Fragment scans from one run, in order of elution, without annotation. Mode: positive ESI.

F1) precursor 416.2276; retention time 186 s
> 109.9949 (146)
> 159.0631 (77)
> 197.0274 (119)
> 202.1074 (605)
> 204.9018 (51)
> 216.1230 (999)
> 320.7682 (56)
> 334.8490 (49)
> 371.1485 (451)
> 379.7283 (52)

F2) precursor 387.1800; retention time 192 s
> 105.1172 (19)
> 109.9951 (53)
> 119.0490 (126)
> 119.0720 (21)
> 123.8550 (19)
> 127.0397 (24)
> 197.0287 (55)
> 212.1119 (25)
> 216.9610 (24)
> 221.9277 (19)
> 233.0802 (75)
> 245.0813 (41)
> 263.0913 (148)
> 265.1075 (107)
> 275.0640 (25)
> 281.1018 (290)
> 302.8922 (19)
> 329.2750 (22)
> 331.1303 (999)
> 381.4281 (21)

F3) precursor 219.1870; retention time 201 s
> 51.0769 (61)
> 81.0973 (57)
> 99.8896 (58)
> 109.9952 (168)
> 113.0992 (56)
> 140.8939 (69)
> 167.1110 (52)
> 186.9061 (55)
> 197.0258 (153)
> 209.8431 (70)
> 219.1871 (999)

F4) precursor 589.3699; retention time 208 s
> 197.0315 (124)
> 199.0154 (37)
> 257.0800 (80)
> 301.1026 (123)
> 321.8168 (41)
> 345.1310 (101)
> 363.1428 (48)
> 407.1675 (999)
> 454.4011 (39)

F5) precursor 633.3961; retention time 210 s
> 170.9233 (49)
> 196.9854 (45)
> 197.0311 (135)
> 257.0799 (128)
> 262.1417 (48)
> 283.2303 (43)
> 301.1053 (194)
> 316.2722 (55)
> 319.1150 (63)
> 324.7756 (47)
> 335.0932 (51)
> 345.1309 (157)
> 389.1563 (91)
> 403.3744 (65)
> 451.1931 (999)
> 508.3347 (58)

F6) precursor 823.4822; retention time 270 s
> 335.1613 (16)
> 394.2356 (328)
> 412.2461 (999)
> 426.2614 (54)
> 515.3447 (115)
> 595.3132 (13)
> 764.4077 (16)

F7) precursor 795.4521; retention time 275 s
> 335.1623 (16)
> 366.2036 (268)
> 384.2141 (812)
> 394.2357 (302)
> 398.2289 (53)
> 412.2455 (999)
> 426.2617 (63)
> 487.3129 (109)
> 515.3445 (111)
> 736.3751 (28)

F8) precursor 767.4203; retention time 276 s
> 366.2041 (313)
> 384.2144 (999)
> 398.2310 (45)
> 487.3146 (120)
> 541.9450 (10)
> 567.2712 (10)

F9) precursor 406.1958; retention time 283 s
> 109.9957 (132)
> 174.8295 (47)
> 181.8278 (49)
> 186.1833 (48)
> 197.0332 (122)
> 198.9567 (38)
> 212.2051 (45)
> 266.8667 (47)
> 299.0715 (48)
> 347.1226 (999)
> 367.0741 (61)

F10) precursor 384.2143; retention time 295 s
> 109.9965 (104)
> 158.8810 (52)
> 184.0731 (999)
> 197.0300 (113)
> 212.8610 (45)
> 307.1300 (403)
> 355.1485 (45)

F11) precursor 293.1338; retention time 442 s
> 84.8822 (57)
> 87.1068 (57)
> 109.9992 (143)
> 111.9879 (54)
> 156.0650 (398)
> 173.0918 (480)
> 176.8840 (56)
> 191.8296 (56)
> 197.0269 (104)
> 203.8645 (56)
> 239.8198 (58)
> 247.1269 (116)
> 258.0970 (999)

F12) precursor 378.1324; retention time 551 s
> 91.9160 (37)
> 98.9859 (37)
> 100.9220 (39)
> 101.8846 (41)
> 107.0156 (36)
> 110.0008 (115)
> 126.9036 (44)
> 197.0276 (119)
> 231.0794 (999)
> 266.0708 (39)
> 280.8469 (44)
> 303.0998 (84)
> 308.9958 (34)
> 325.8724 (41)

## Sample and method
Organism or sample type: Schizosaccharomyces pombe
Instrument: LTQ Orbitrap Classic (Thermo Scientific)
Sample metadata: material: cell extract
Project: MetaboLights MTBLS316 - GNPS Specific biomarkers for stochastic division patterns and starvation-induced quiescence under limited glucose levels in fission yeast
